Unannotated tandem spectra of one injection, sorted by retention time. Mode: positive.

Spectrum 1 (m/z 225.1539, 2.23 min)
81.034 19
105.034 38
143.107 20
151.122 20
164.114 21
165.088 32
174.943 19
174.983 19
178.083 18
179.154 24
179.985 16
182.057 13
189.097 28
190.100 28
191.153 20
195.043 15
203.048 23
204.070 23
206.082 23
207.147 100
213.102 30
219.149 21

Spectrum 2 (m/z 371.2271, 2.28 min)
89.060 75
105.031 7
107.964 6
133.049 6
133.085 78
163.062 7
164.993 7
169.033 8
177.113 37
181.004 8
193.131 9
206.944 6
221.139 6
233.104 8
240.080 8
327.204 15
333.093 7
351.233 9
360.661 10
361.665 7
369.142 7
371.224 100

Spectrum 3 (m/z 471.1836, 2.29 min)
130.086 7
152.954 7
171.109 6
191.069 7
229.008 11
234.086 11
235.033 9
246.106 8
259.075 11
277.100 7
291.138 12
334.110 11
350.092 7
353.031 7
366.169 7
430.913 7
440.182 8
450.077 7
452.195 11
457.180 7
469.127 13
471.189 100

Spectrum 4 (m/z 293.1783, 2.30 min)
107.047 4
114.099 5
131.128 10
135.964 2
147.084 2
148.077 2
157.068 2
163.036 2
167.102 3
194.055 2
195.040 2
199.116 2
214.120 3
223.074 6
224.073 3
255.098 7
256.109 2
263.158 2
264.107 2
276.146 3
290.131 4
293.178 100

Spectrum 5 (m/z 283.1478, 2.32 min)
85.067 6
123.086 5
137.100 4
151.122 4
163.075 5
169.934 4
181.128 5
182.085 4
190.932 4
208.059 4
208.100 4
212.987 4
215.103 4
218.110 5
238.146 4
243.145 5
248.204 6
265.146 21
267.051 6
269.036 5
281.136 8
283.152 100

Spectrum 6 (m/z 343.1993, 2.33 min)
81.069 8
105.031 6
123.117 4
145.048 6
163.075 100
164.080 4
176.114 3
181.049 5
197.141 4
201.952 3
202.109 34
215.021 6
219.062 4
228.125 4
232.133 4
243.149 11
259.136 4
263.074 4
297.067 4
341.137 4
341.195 5
343.200 27

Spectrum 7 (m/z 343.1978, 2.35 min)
105.034 17
116.038 3
125.095 3
143.099 4
150.101 4
163.045 4
163.075 100
164.079 6
173.035 4
194.114 3
202.109 14
208.131 5
210.090 7
243.113 5
267.046 4
276.099 3
283.103 4
316.089 3
325.121 4
327.145 3
341.191 8
343.200 35

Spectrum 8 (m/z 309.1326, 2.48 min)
107.085 12
116.068 10
123.073 9
151.050 11
175.090 13
178.124 8
186.989 8
189.080 8
193.083 9
198.092 10
234.097 9
250.180 9
251.127 11
260.061 9
267.066 10
277.068 10
280.993 8
298.683 10
307.116 12
307.151 30
307.227 11
309.129 100

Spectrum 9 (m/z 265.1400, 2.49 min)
105.035 25
154.091 7
155.105 7
167.119 7
177.088 6
179.016 6
179.045 8
187.080 6
188.015 6
191.105 6
195.048 17
197.096 8
198.148 7
199.023 6
204.040 8
207.099 98
215.016 10
220.107 6
237.064 6
256.090 6
258.147 7
265.138 100

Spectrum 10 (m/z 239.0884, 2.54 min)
84.955 4
99.044 4
105.032 4
116.987 3
121.094 5
134.068 6
134.886 4
147.078 4
147.114 4
155.977 4
170.115 5
178.086 3
180.042 4
186.065 5
192.029 4
201.001 6
206.045 5
215.017 4
220.100 4
221.031 4
236.084 5
239.089 100

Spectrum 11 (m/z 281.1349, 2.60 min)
100.048 4
105.032 4
120.081 5
123.117 5
134.077 6
137.049 4
137.096 5
139.039 9
163.077 5
165.083 7
170.062 6
200.122 5
205.120 4
208.105 4
211.066 7
221.048 4
229.101 5
251.124 11
252.129 5
264.173 4
268.083 4
281.135 100

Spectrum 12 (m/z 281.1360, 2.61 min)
105.034 6
108.042 4
123.118 3
127.044 5
145.987 3
147.087 3
152.040 4
157.089 4
158.059 3
159.068 5
161.101 5
164.093 3
167.069 4
180.077 5
208.034 4
209.059 5
221.110 4
236.123 4
262.139 3
264.141 6
270.075 4
281.135 100

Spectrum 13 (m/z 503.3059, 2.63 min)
87.042 11
89.062 59
115.076 11
117.100 12
133.087 100
156.987 12
177.025 18
177.111 85
221.142 12
239.146 16
251.129 16
261.102 16
267.158 23
283.171 12
320.117 12
323.153 11
343.129 15
367.139 11
369.046 15
438.122 11
475.695 12
503.309 81

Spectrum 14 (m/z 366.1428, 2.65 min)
82.046 11
86.098 7
125.060 6
131.056 6
152.069 6
179.112 9
196.113 6
208.081 8
211.096 7
223.069 7
232.083 8
239.013 7
243.133 7
278.698 7
283.089 8
285.150 6
303.122 7
312.234 9
319.111 8
325.996 7
349.226 10
366.142 100

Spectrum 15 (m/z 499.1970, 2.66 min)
89.055 10
112.077 7
115.089 7
123.038 8
133.083 7
169.045 14
175.069 7
201.132 10
214.019 8
247.074 7
299.065 8
323.156 8
330.122 7
339.102 8
341.312 8
345.102 7
417.094 8
424.113 8
455.118 13
497.145 10
497.191 17
499.194 100

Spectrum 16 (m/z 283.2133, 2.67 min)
112.086 87
121.031 7
127.080 5
134.012 6
139.054 10
143.000 5
148.041 6
148.982 6
152.068 8
156.015 12
182.121 5
188.066 5
192.110 7
201.164 6
203.064 5
203.144 5
206.165 5
217.251 5
251.130 5
265.142 6
281.178 5
283.213 100

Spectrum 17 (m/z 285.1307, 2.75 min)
111.051 9
124.074 7
127.072 8
155.154 7
165.140 8
171.096 10
179.008 8
183.057 7
183.080 7
211.098 17
221.035 7
234.033 8
236.124 8
249.134 8
250.154 7
255.082 9
257.099 10
258.133 8
265.141 11
282.100 7
283.208 12
285.130 100

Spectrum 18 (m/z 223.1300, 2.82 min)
105.037 3
136.079 4
149.064 4
149.098 4
152.058 6
152.121 5
161.083 7
172.947 3
173.051 4
176.067 4
178.085 4
179.070 4
180.089 4
183.120 4
191.129 6
199.042 5
203.011 4
203.060 3
208.040 9
210.911 6
219.039 4
223.132 100

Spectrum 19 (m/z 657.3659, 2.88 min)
123.040 4
133.060 4
173.003 5
261.026 5
285.053 6
335.124 5
337.128 5
337.150 5
339.106 10
341.201 7
432.099 4
456.127 5
501.695 5
502.077 5
541.719 7
556.203 5
569.703 5
597.122 5
625.251 6
654.346 6
654.437 5
657.371 100

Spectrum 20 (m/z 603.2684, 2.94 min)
209.052 4
227.059 16
245.069 32
246.074 4
263.080 41
264.084 3
281.087 3
337.102 4
415.163 100
416.166 21
417.169 5
433.180 6

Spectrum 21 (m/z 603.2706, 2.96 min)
135.122 12
155.071 12
181.050 17
197.076 8
215.023 10
227.059 16
233.077 9
245.068 41
255.051 8
263.083 18
267.173 8
305.144 11
321.163 9
324.188 9
337.104 21
338.111 22
365.138 21
415.117 11
415.164 100
419.166 10
449.196 8
600.275 10

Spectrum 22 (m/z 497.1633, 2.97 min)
162.028 13
216.125 12
240.059 7
250.073 7
302.136 8
307.157 9
319.133 9
327.162 19
337.103 16
357.113 8
360.160 8
367.099 10
391.157 10
392.129 7
404.175 8
410.221 7
430.776 7
437.243 9
442.283 7
456.898 9
495.260 11
497.160 100

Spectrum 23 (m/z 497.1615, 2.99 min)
107.046 100
150.060 46
173.060 47
182.015 63
185.023 42
187.110 59
235.136 41
281.149 53
300.116 63
311.103 46
317.185 87
321.203 77
327.141 42
337.105 81
357.125 86
367.063 42
367.135 47
437.208 47
450.289 42
458.715 46
464.675 42
495.256 56

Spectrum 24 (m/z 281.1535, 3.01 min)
107.048 59
108.051 9
120.082 13
133.064 43
135.082 7
145.071 8
147.080 17
149.070 8
177.005 7
178.007 9
178.073 9
185.077 7
187.115 16
207.111 8
217.081 10
219.122 6
240.097 7
259.090 11
263.134 8
264.102 6
268.098 100
281.152 39

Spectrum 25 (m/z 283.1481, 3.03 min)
79.053 7
99.104 6
107.051 6
109.063 6
125.100 5
133.062 6
135.120 5
144.100 5
148.070 4
169.043 6
183.099 7
186.100 6
187.111 5
195.140 5
212.161 5
237.118 6
261.046 8
263.084 5
263.199 5
265.197 5
281.134 7
283.151 100

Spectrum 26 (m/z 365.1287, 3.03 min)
105.033 65
105.074 100
135.060 69
165.052 73
181.043 58
189.098 67
190.132 58
191.097 75
215.139 69
243.093 77
243.123 83
264.970 69
286.903 56
287.139 58
288.089 62
291.235 69
301.096 56
304.116 65
304.985 71
309.751 69
310.996 83
356.684 79

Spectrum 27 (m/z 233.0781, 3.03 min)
95.061 5
96.054 4
105.026 12
107.085 6
164.119 6
172.120 9
172.948 5
174.057 6
178.999 10
189.088 9
190.013 4
192.945 8
211.067 5
214.919 5
218.067 7
233.076 100

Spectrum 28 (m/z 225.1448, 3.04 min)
98.975 3
121.058 3
121.098 3
123.084 3
125.093 3
134.993 3
157.991 3
162.008 3
173.032 3
180.053 3
182.060 3
189.126 3
191.105 3
195.028 3
197.011 3
199.140 4
207.139 5
208.042 3
213.092 5
219.056 3
223.054 3
225.147 100

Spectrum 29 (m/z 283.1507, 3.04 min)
81.068 8
95.047 7
114.063 7
118.063 6
123.055 7
124.074 7
137.024 6
171.133 7
179.177 8
185.154 6
197.010 7
212.118 8
214.032 6
217.999 7
223.136 7
225.104 10
242.163 7
247.169 8
251.150 8
275.176 7
281.144 8
283.151 100

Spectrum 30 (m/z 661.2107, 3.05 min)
150.059 14
163.081 13
177.052 32
181.048 100
182.051 30
273.117 12
303.084 13
319.118 12
319.148 11
323.184 13
335.178 11
337.103 20
343.106 22
347.151 37
351.165 26
361.168 11
365.129 18
381.197 12
406.205 13
539.054 14
608.359 15
659.331 13

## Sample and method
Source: Homo sapiens
Instrument: maXis
Sample: material: feces
Study: Danone fermentation study
Repository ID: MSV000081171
